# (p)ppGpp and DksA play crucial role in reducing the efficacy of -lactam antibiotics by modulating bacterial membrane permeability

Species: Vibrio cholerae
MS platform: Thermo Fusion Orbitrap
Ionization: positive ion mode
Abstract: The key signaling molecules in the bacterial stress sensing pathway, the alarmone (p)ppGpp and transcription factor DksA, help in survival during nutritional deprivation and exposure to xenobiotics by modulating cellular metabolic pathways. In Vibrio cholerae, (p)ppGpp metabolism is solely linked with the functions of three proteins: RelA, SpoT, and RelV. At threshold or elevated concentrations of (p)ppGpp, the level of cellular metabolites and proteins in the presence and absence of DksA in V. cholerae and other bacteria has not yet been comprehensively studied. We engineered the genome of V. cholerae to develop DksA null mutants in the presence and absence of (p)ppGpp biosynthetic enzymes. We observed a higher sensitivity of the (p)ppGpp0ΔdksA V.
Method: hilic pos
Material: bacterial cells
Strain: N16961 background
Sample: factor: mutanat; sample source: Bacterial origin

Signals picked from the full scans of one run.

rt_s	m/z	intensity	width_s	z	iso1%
104	780.4588	6.1e3	11	-	-
104	359.9835	4.7e3	16	-	-
106	305.3032	4.8e4	9	-	-
106	734.9927	2.2e4	47	-	-
106	122.0813	2.1e4	34	-	-
106	572.9897	2.1e4	9	-	-
106	276.2811	1.8e4	9	-	-
106	574.9867	1.5e4	25	-	-
106	736.9548	1.2e4	9	-	-
106	663.4538	1.1e4	30	1	41
106	340.1253	1.0e4	21	-	-
106	575.9855	9.6e3	12	-	-
106	319.3037	8.4e3	11	-	-
106	285.0983	7.9e3	7	-	-
106	430.2436	7.2e3	21	-	-
106	306.2428	5.5e3	27	-	-
106	402.2125	4.9e3	20	-	-
107	768.5383	5.0e4	14	1	44
107	732.9962	1.7e4	46	-	-
107	573.9882	1.5e4	14	-	-
107	895.0034	1.1e4	16	1	72
107	504.3483	9.4e3	18	2	77
107	893.0064	8.4e3	23	-	-
107	334.3035	7.4e3	33	-	-
107	338.2441	6.7e3	9	-	-
107	448.2543	6.0e3	37	-	-
109	343.2955	2.1e4	9	-	-
109	256.2999	9.1e3	9	-	-
109	758.2221	8.5e3	32	-	-
109	534.2910	7.2e3	35	-	-
111	265.1961	4.4e4	12	2	30
111	150.0550	3.4e4	12	-	-
111	337.3143	6.9e3	39	-	-
113	251.1503	1.7e4	23	-	-
113	680.9934	7.5e3	37	-	-
113	154.0863	7.2e3	12	-	-
113	377.0139	5.9e3	18	-	-
114	358.9800	6.6e4	235	-	-
114	170.0812	2.3e4	16	-	-
114	303.9794	1.4e4	46	-	-
114	714.0297	1.1e4	42	-	-
114	682.9904	6.0e3	21	-	-
114	445.1204	4.4e3	12	-	-
116	362.7591	3.3e4	23	-	-
116	137.0459	1.9e4	30	-	-
116	214.1550	8.9e3	16	-	-
116	415.9772	5.7e3	39	-	-
118	720.0189	2.3e4	46	-	-
118	736.9894	1.6e4	46	-	-
118	880.5443	1.0e4	40	-	-
118	519.9866	8.8e3	42	-	-
118	625.9933	7.9e3	40	-	-
118	411.9829	7.9e3	42	-	-
118	148.0969	7.9e3	11	-	-
118	559.5294	7.1e3	37	-	-
118	990.5454	6.3e3	26	-	-
118	309.9706	5.9e3	32	-	-
118	401.5186	5.8e3	16	-	-
120	356.2544	2.2e4	23	-	-
120	307.9735	1.7e4	46	-	-
120	161.0921	9.6e3	14	-	-
120	727.5258	8.7e3	37	-	-
120	724.0137	6.5e3	40	-	-
120	139.1482	5.3e3	37	-	-
120	338.6880	4.5e3	14	-	-
121	561.5265	3.2e4	42	-	-
121	741.9844	2.7e4	47	-	-
121	565.5207	2.7e4	42	-	-
121	884.5382	2.2e4	42	-	-
121	243.1704	2.1e4	25	-	-
121	258.1812	1.7e4	26	-	-
121	363.2608	1.5e4	19	-	-
121	128.0707	8.0e3	47	-	-
121	430.0171	8.0e3	39	-	-
121	719.5384	6.2e3	35	-	-
121	343.0057	5.5e3	32	-	-
121	464.9864	5.5e3	12	-	-
121	144.0656	5.3e3	16	-	-
123	480.3086	4.2e4	14	1	32
123	882.5415	2.2e4	42	-	-
123	716.0256	2.1e4	46	-	-
123	570.9929	7.5e3	44	-	-
123	741.5673	7.3e3	14	-	-
123	428.0201	7.2e3	33	-	-
123	134.0812	5.8e3	7	-	-
125	560.5281	2.0e4	28	-	-
125	566.5191	1.6e4	39	-	-
125	246.0972	1.6e4	23	-	-
125	362.9739	1.5e4	55	-	-
125	108.9930	1.2e4	46	-	-
125	264.1078	1.1e4	21	-	-
125	199.9699	9.3e3	44	-	-
125	651.3993	9.2e3	40	-	-
125	740.5665	7.1e3	24	-	-
125	602.0678	6.3e3	21	-	-
125	359.9834	4.7e3	16	-	-
127	562.5250	4.6e4	42	-	-
127	606.3697	4.3e4	21	1	23
127	722.5330	2.9e4	42	-	-
127	483.0203	1.0e4	37	-	-
127	617.5255	9.9e3	39	-	-
127	413.9801	9.3e3	46	-	-
127	348.5151	8.3e3	39	-	-
127	482.0219	7.7e3	37	-	-
127	456.5187	6.0e3	19	-	-
127	629.9878	5.2e3	21	-	-
127	541.3336	4.3e3	12	-	-
128	415.2117	4.0e4	7	-	-
128	584.8583	2.6e4	12	2	41
128	694.4222	2.4e4	26	1	31
128	130.0863	1.4e4	26	-	-
128	91.9665	1.2e4	46	-	-
128	977.0848	1.1e4	35	-	-
128	349.5136	1.0e4	33	-	-
128	686.5652	9.9e3	7	1	60
128	673.4120	9.8e3	24	-	-
128	563.3467	9.3e3	17	-	-
128	739.5689	8.6e3	35	-	-
128	927.0770	8.0e3	26	-	-
128	145.0972	7.4e3	14	-	-
128	350.5121	7.2e3	33	-	-
128	120.0557	7.2e3	12	-	-
128	403.5155	7.1e3	28	-	-
128	685.5672	7.0e3	28	-	-
128	870.5787	6.6e3	28	-	-
128	252.9732	5.2e3	35	-	-
128	187.1263	4.9e3	23	-	-
130	720.0543	4.1e4	35	-	-
130	360.9772	4.1e4	60	-	-
130	728.0052	3.4e4	47	-	-
130	356.9826	2.0e4	46	-	-
130	879.0660	1.6e4	32	-	-
130	886.5362	1.5e4	42	1	86
130	121.0397	1.5e4	35	-	-
130	720.5360	1.3e4	40	-	-
130	236.0379	7.4e3	30	-	-
130	517.9896	6.6e3	42	-	-
130	347.5165	6.4e3	32	-	-
130	627.9906	6.3e3	39	-	-
130	192.1747	5.3e3	26	-	-
130	258.1085	5.2e3	19	-	-
132	563.5236	4.5e4	42	-	-
132	650.3957	3.9e4	17	-	-
132	724.5299	3.4e4	42	-	-
132	718.0221	2.7e4	47	-	-
132	139.0503	2.4e4	37	-	-
132	721.5341	2.2e4	42	-	-
132	716.9372	1.6e4	19	-	-
132	616.5272	1.0e4	39	-	-
132	615.5283	9.9e3	39	-	-
132	476.5497	8.8e3	26	-	-
132	868.0825	7.9e3	28	-	-
132	710.5711	7.3e3	19	-	-
132	346.0386	7.0e3	19	-	-
132	657.0673	6.7e3	19	-	-
132	290.0025	6.4e3	40	-	-
132	712.8340	4.9e3	14	-	-
134	88.0637	4.9e4	33	-	-
134	819.0738	3.0e4	32	1	25
134	666.0545	1.4e4	32	-	-
134	368.5461	1.4e4	26	-	-
134	711.5684	1.3e4	24	-	-
134	871.5765	1.1e4	30	-	-
134	925.0791	7.9e3	19	-	-
134	556.5534	7.7e3	19	-	-
134	743.9821	7.6e3	42	-	-
134	716.1345	7.2e3	16	-	-
134	580.5590	6.8e3	28	-	-
134	720.1721	6.5e3	16	-	-
134	991.5433	6.2e3	11	-	-
134	717.4389	5.7e3	12	-	-
134	886.0354	5.0e3	16	-	-
134	989.5459	4.3e3	21	-	-
135	978.0834	2.0e4	26	-	-
135	722.0517	1.5e4	26	-	-
135	426.2619	1.1e4	16	-	-
135	708.0347	8.8e3	16	-	-
135	578.5623	8.6e3	32	-	-
135	183.0347	8.5e3	30	-	-
135	880.0647	7.2e3	33	-	-
135	143.0815	5.7e3	12	-	-
135	684.5688	5.2e3	16	-	-
137	821.0702	3.5e4	30	-	-
137	714.5635	2.1e4	26	-	-
137	525.5592	1.4e4	32	-	-
137	452.0450	1.3e4	32	-	-
137	825.0641	1.1e4	28	-	-
137	567.5179	1.0e4	37	-	-
137	718.1538	9.1e3	16	-	-
137	362.5549	7.5e3	19	-	-
137	706.0589	7.1e3	16	-	-
137	710.0111	6.5e3	16	-	-
137	507.0457	5.2e3	16	-	-
137	93.9635	4.3e3	18	-	-
139	723.0522	6.5e4	33	-	-
139	603.0664	6.3e4	33	-	-
139	495.0629	5.0e4	32	-	-
139	344.0414	4.5e4	30	-	-
139	604.0650	4.4e4	23	-	-
139	608.0590	4.2e4	28	-	-
139	664.0577	4.2e4	33	-	-
139	549.0647	4.1e4	30	-	-
139	474.5525	2.7e4	30	-	-
139	883.5401	2.4e4	42	-	-
139	873.5742	2.4e4	19	1	78
139	885.5367	2.2e4	42	-	-
139	548.0661	2.1e4	30	-	-
139	881.5430	1.9e4	42	-	-
139	291.0382	1.7e4	32	-	-
139	551.5600	1.7e4	24	-	-
139	475.5512	1.6e4	24	-	-
139	726.5278	1.5e4	42	-	-
139	654.0733	1.5e4	28	-	-
139	286.0441	1.3e4	30	-	-
139	716.5618	1.2e4	24	-	-
139	527.5559	1.2e4	30	-	-
139	815.0793	1.1e4	30	-	-
139	249.0704	1.0e4	26	-	-
139	314.5442	1.0e4	12	-	-
139	926.0789	9.7e3	23	-	-
139	613.0519	9.3e3	32	-	-
139	198.0642	9.1e3	23	-	-
139	793.5694	8.0e3	14	-	-
139	929.0738	7.6e3	28	-	-
139	792.5728	6.3e3	18	-	-
139	466.9834	5.6e3	42	-	-
141	442.0597	6.2e4	33	1	18
141	365.5505	5.8e4	26	-	-
141	472.5555	5.3e4	28	-	-
141	339.0486	5.2e4	26	-	-
141	419.5522	5.1e4	26	-	-
141	870.0797	4.9e4	26	-	-
141	366.5490	4.5e4	26	-	-
141	392.0519	4.2e4	32	-	-
141	450.0479	4.2e4	33	-	-
141	417.5552	3.6e4	28	-	-
141	420.5507	3.5e4	30	-	-
141	980.0801	3.5e4	28	1	87
141	71.0372	3.0e4	33	-	-
141	470.5585	2.8e4	28	-	-
141	367.5476	2.8e4	28	-	-
141	311.5487	2.6e4	19	-	-
141	817.0768	2.5e4	26	-	-
141	394.0488	2.4e4	23	-	-
141	979.0816	2.3e4	30	-	-
141	363.5535	2.3e4	28	-	-
141	823.0673	2.2e4	32	-	-
141	555.5547	2.1e4	19	-	-
141	421.5493	2.1e4	24	1	45
141	554.5558	2.0e4	26	-	-
141	869.0808	2.0e4	24	-	-
141	713.5663	1.9e4	32	-	-
141	872.5753	1.9e4	28	-	-
141	90.0608	1.8e4	30	-	-
141	712.5674	1.7e4	32	-	-
141	390.0550	1.6e4	21	-	-
141	416.5566	1.6e4	30	-	-
141	310.5502	1.6e4	21	-	-
141	876.5701	1.6e4	26	1	64
141	313.5456	1.4e4	24	-	-
141	725.0497	1.2e4	33	-	-
141	579.5605	1.1e4	17	-	-
141	429.0186	1.0e4	39	-	-
141	105.0902	9.3e3	26	-	-
141	606.5614	8.5e3	16	-	-
141	247.0738	8.3e3	30	-	-
141	794.5680	7.2e3	9	-	-
141	976.0871	7.0e3	23	-	-
141	981.5776	6.7e3	12	1	81
141	180.0376	5.7e3	14	-	-
142	232.0438	6.4e4	30	-	-
142	656.0698	5.3e4	33	-	-
142	418.5537	5.2e4	30	-	-
142	230.0467	5.2e4	30	-	-
142	471.5570	5.0e4	26	-	-
142	364.5520	4.7e4	30	-	-
142	473.5540	4.6e4	23	-	-
142	564.5221	4.1e4	44	-	-
142	723.5319	3.3e4	42	-	-
142	234.0408	3.3e4	32	-	-
142	397.0447	3.2e4	32	-	-
142	337.0516	2.9e4	30	-	-
142	552.5587	2.8e4	28	-	-
142	553.5573	2.7e4	24	-	-
142	558.0516	2.4e4	30	-	-
142	341.0453	2.3e4	26	-	-
142	312.5472	2.2e4	26	-	-
142	194.0700	2.1e4	30	-	-
142	196.0671	2.1e4	30	-	-
142	601.0690	1.7e4	32	-	-
142	526.5574	1.5e4	26	-	-
142	102.1278	1.4e4	60	-	-
142	73.0343	1.3e4	24	-	-
142	469.5598	1.2e4	21	-	-
142	197.9729	1.0e4	40	-	-
142	288.0411	8.7e3	32	-	-
142	284.0472	8.1e3	28	-	-
142	618.5238	7.7e3	30	-	-
142	399.0418	7.1e3	21	-	-
142	396.0456	5.2e3	9	-	-
144	305.9764	2.4e4	44	-	-
144	661.0617	1.2e4	32	-	-
144	524.5603	1.1e4	30	-	-
144	678.9967	7.6e3	39	-	-
144	364.9711	5.9e3	35	-	-
144	481.0231	4.6e3	11	-	-
146	276.2535	8.0e3	64	-	-
146	188.1281	6.0e3	14	-	-
146	170.1176	6.0e3	14	-	-
148	738.5281	2.7e4	7	-	-
148	156.9840	1.5e4	51	-	-
148	173.0921	1.4e4	25	-	-
148	764.5438	1.3e4	12	-	-
148	193.1084	1.2e4	21	-	-
148	394.2832	6.1e3	25	-	-
149	758.9200	6.2e4	7	-	-
149	750.9317	4.5e4	9	-	-
149	679.5118	4.3e4	9	1	43
149	290.2690	3.4e4	9	-	-
149	760.9172	3.3e4	7	-	-
149	360.2017	3.3e4	9	-	-
149	738.9512	3.2e4	7	-	-
149	327.1068	2.1e4	21	-	-
149	761.8783	1.7e4	12	-	-
149	716.4351	1.7e4	11	-	-
149	740.9493	1.6e4	5	-	-
149	736.9546	1.5e4	7	-	-
149	216.1594	1.4e4	14	-	-
149	762.9145	1.1e4	7	-	-
149	742.9462	1.1e4	9	-	-
149	342.1045	7.2e3	23	-	-
149	325.1018	6.1e3	19	-	-
149	782.9762	5.8e3	21	-	-
149	264.2534	4.6e3	27	-	-
151	775.8551	6.8e4	11	-	-
151	777.8523	6.0e4	12	-	-
151	773.8580	5.3e4	12	-	-
151	256.2999	5.2e4	11	1	19
151	796.7844	4.3e4	14	-	-
151	779.8493	3.6e4	12	-	-
151	469.3386	3.1e4	12	1	29
151	771.8610	2.7e4	12	-	-
151	218.1751	2.5e4	14	-	-
151	371.2654	2.3e4	12	-	-
151	272.1857	2.2e4	12	-	-
151	759.8812	2.2e4	11	-	-
151	792.7902	1.9e4	28	-	-
151	781.8462	1.8e4	12	-	-
151	778.8134	1.5e4	25	-	-
151	802.7761	1.3e4	18	-	-
151	226.0710	1.2e4	12	-	-
151	384.1627	1.0e4	18	-	-
151	782.4748	9.3e3	9	3	160
151	760.4610	9.0e3	39	2	96
151	330.1045	6.5e3	23	-	-
151	717.5257	5.7e3	14	-	-
153	798.7816	3.5e4	19	-	-
153	794.7874	3.4e4	19	-	-
153	272.1003	3.1e4	9	-	-
153	819.7111	2.6e4	32	-	-
153	800.7788	2.3e4	19	-	-
153	780.8107	1.7e4	14	-	-
153	738.4482	1.4e4	33	-	-
153	414.2963	1.3e4	7	-	-
153	813.7196	1.3e4	35	-	-
153	259.1289	9.3e3	11	-	-
153	154.0724	8.1e3	12	-	-
153	261.0372	8.0e3	12	-	-
153	776.8164	7.1e3	32	-	-
153	507.2946	7.0e3	9	-	-
153	116.0707	5.6e3	55	-	-
155	195.0989	3.9e4	14	-	-
155	170.0924	3.8e4	18	-	-
155	817.7138	3.1e4	30	-	-
155	295.0663	1.9e4	12	-	-
155	196.9836	1.1e4	14	-	-
155	878.5048	9.3e3	32	-	-
155	119.0353	8.1e3	16	-	-
155	367.3108	7.9e3	7	-	-
155	297.0848	7.4e3	7	-	-
155	818.6748	5.9e3	25	-	-
157	138.0429	5.7e4	18	-	-
157	311.0402	3.9e4	14	1	11
157	182.1037	3.2e4	18	-	-
157	302.2074	2.3e4	16	-	-
157	137.0652	2.0e4	9	-	-
157	842.6378	1.5e4	35	-	-
157	500.1040	8.6e3	14	-	-
157	342.2388	8.5e3	21	-	-
157	137.0268	7.9e3	9	-	-
157	250.1048	6.8e3	14	-	-
157	110.0350	6.0e3	16	-	-
157	172.1526	5.5e3	18	-	-
157	262.1802	4.6e3	21	-	-
158	212.9576	3.4e4	14	-	-
158	222.9769	2.9e4	7	-	-
158	473.2648	2.3e4	21	1	34
158	290.2327	2.1e4	12	-	-
158	215.1390	1.9e4	9	-	-
158	824.6665	1.5e4	35	-	-
